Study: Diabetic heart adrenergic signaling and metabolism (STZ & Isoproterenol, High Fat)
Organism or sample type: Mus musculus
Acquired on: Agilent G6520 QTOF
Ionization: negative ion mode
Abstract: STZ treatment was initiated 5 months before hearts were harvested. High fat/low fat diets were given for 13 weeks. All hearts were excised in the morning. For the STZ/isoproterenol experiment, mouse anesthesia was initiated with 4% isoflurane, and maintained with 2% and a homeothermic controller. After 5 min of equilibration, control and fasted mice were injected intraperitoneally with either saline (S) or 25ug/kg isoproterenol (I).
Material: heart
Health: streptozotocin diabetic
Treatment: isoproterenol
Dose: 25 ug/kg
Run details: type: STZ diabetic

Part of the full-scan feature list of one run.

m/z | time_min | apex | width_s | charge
726.532 | 2.15 | 1.6e3 | 36 | -
760.521 | 2.15 | 1.5e3 | 6 | -
449.166 | 2.15 | 1.5e3 | 13 | -
836.593 | 2.15 | 1.4e3 | 15 | -
695.494 | 2.15 | 1.3e3 | 9 | -
395.263 | 2.15 | 1.3e3 | 10 | -
851.631 | 2.15 | 1.2e3 | 13 | -
767.536 | 2.15 | 1.2e3 | 15 | -
269.052 | 2.15 | 1.1e3 | 8 | -
768.530 | 2.15 | 1.1e3 | 15 | 1
447.315 | 2.15 | 1.1e3 | 11 | -
440.242 | 2.15 | 1.0e3 | 13 | -
289.062 | 2.15 | 9.8e2 | 33 | -
837.611 | 2.15 | 8.9e2 | 11 | -
1007.709 | 2.15 | 8.8e2 | 7 | 1
761.555 | 2.15 | 8.5e2 | 19 | -
613.404 | 2.15 | 8.4e2 | 9 | -
1121.675 | 2.17 | 3.4e3 | 10 | 1
421.290 | 2.17 | 1.7e3 | 5 | -
419.283 | 2.17 | 1.4e3 | 9 | -
513.323 | 2.17 | 1.3e3 | 12 | -
667.465 | 2.17 | 1.0e3 | 7 | -
1035.738 | 2.17 | 1.0e3 | 6 | 1
1057.743 | 2.17 | 8.0e2 | 9 | -
587.310 | 2.19 | 3.1e3 | 13 | 1
279.039 | 2.19 | 2.8e3 | 14 | -
1011.740 | 2.19 | 1.5e3 | 11 | 1
1037.754 | 2.19 | 9.3e2 | 8 | -
515.314 | 2.19 | 8.0e2 | 5 | -
1015.202 | 2.20 | 1.5e3 | 10 | 1
756.537 | 2.20 | 1.4e3 | 9 | -
700.558 | 2.20 | 1.2e3 | 5 | -
760.533 | 2.20 | 9.0e2 | 10 | -
263.038 | 2.20 | 8.6e2 | 9 | -
269.050 | 2.20 | 8.2e2 | 11 | -
215.029 | 2.20 | 8.0e2 | 14 | -
733.533 | 2.22 | 3.0e3 | 15 | 1
695.504 | 2.22 | 1.3e3 | 7 | -
758.538 | 2.22 | 1.1e3 | 10 | -
337.311 | 2.22 | 1.1e3 | 6 | -
737.327 | 2.22 | 1.1e3 | 13 | 1
717.520 | 2.22 | 7.8e2 | 9 | -
698.593 | 2.24 | 1.5e3 | 14 | -
243.056 | 2.24 | 1.0e3 | 8 | -
770.540 | 2.24 | 8.3e2 | 5 | -
735.542 | 2.25 | 1.5e3 | 14 | 1
613.887 | 2.25 | 1.3e3 | 15 | -
394.262 | 2.25 | 1.2e3 | 14 | -
877.929 | 2.25 | 1.0e3 | 14 | -
736.537 | 2.25 | 9.3e2 | 13 | -
135.891 | 2.25 | 9.2e2 | 16 | -
124.004 | 2.27 | 2.2e3 | 16 | -
711.925 | 2.27 | 2.1e3 | 17 | -
737.554 | 2.27 | 1.6e3 | 13 | -
796.557 | 2.27 | 1.4e3 | 10 | -
281.034 | 2.27 | 1.2e3 | 9 | -
824.961 | 2.27 | 9.7e2 | 12 | -
1161.966 | 2.27 | 8.4e2 | 18 | -
136.889 | 2.29 | 2.7e3 | 12 | -
688.576 | 2.29 | 1.9e3 | 9 | -
604.515 | 2.29 | 1.4e3 | 8 | -
759.546 | 2.29 | 1.1e3 | 13 | -
421.288 | 2.29 | 1.0e3 | 4 | -
755.525 | 2.30 | 2.8e3 | 14 | 1
1112.963 | 2.30 | 2.0e3 | 23 | -
669.555 | 2.30 | 1.7e3 | 8 | -
712.564 | 2.30 | 1.5e3 | 10 | -
1121.996 | 2.30 | 1.5e3 | 23 | -
713.567 | 2.30 | 1.3e3 | 9 | -
409.274 | 2.30 | 8.8e2 | 6 | -
747.520 | 2.30 | 8.3e2 | 14 | -
707.517 | 2.32 | 4.1e3 | 14 | 1
668.561 | 2.32 | 3.7e3 | 16 | -
841.949 | 2.32 | 3.7e3 | 19 | 1
635.196 | 2.32 | 3.1e3 | 13 | 1
711.548 | 2.32 | 3.1e3 | 13 | -
991.932 | 2.32 | 2.5e3 | 15 | 1
751.552 | 2.32 | 2.4e3 | 14 | 1
661.493 | 2.32 | 2.1e3 | 5 | 1
1159.969 | 2.32 | 2.0e3 | 15 | -
691.964 | 2.32 | 1.2e3 | 21 | -
745.909 | 2.32 | 1.1e3 | 16 | -
827.561 | 2.32 | 1.1e3 | 14 | -
829.559 | 2.32 | 9.1e2 | 12 | -
725.530 | 2.32 | 8.4e2 | 10 | -
615.888 | 2.32 | 7.8e2 | 8 | -
938.971 | 2.34 | 1.4e3 | 15 | -
896.570 | 2.34 | 9.4e2 | 9 | -
1091.220 | 2.34 | 9.3e2 | 12 | -
277.054 | 2.35 | 3.8e3 | 18 | -
519.101 | 2.35 | 2.8e3 | 4 | -
515.142 | 2.35 | 2.1e3 | 11 | 1
501.090 | 2.35 | 1.4e3 | 5 | -
1009.984 | 2.35 | 1.3e3 | 17 | -
278.170 | 2.35 | 1.1e3 | 5 | -
383.060 | 2.35 | 8.9e2 | 9 | -
315.091 | 2.37 | 2.7e3 | 6 | -
514.291 | 2.37 | 2.7e3 | 8 | -
660.249 | 2.37 | 2.5e3 | 6 | -
749.530 | 2.37 | 1.9e3 | 11 | 1
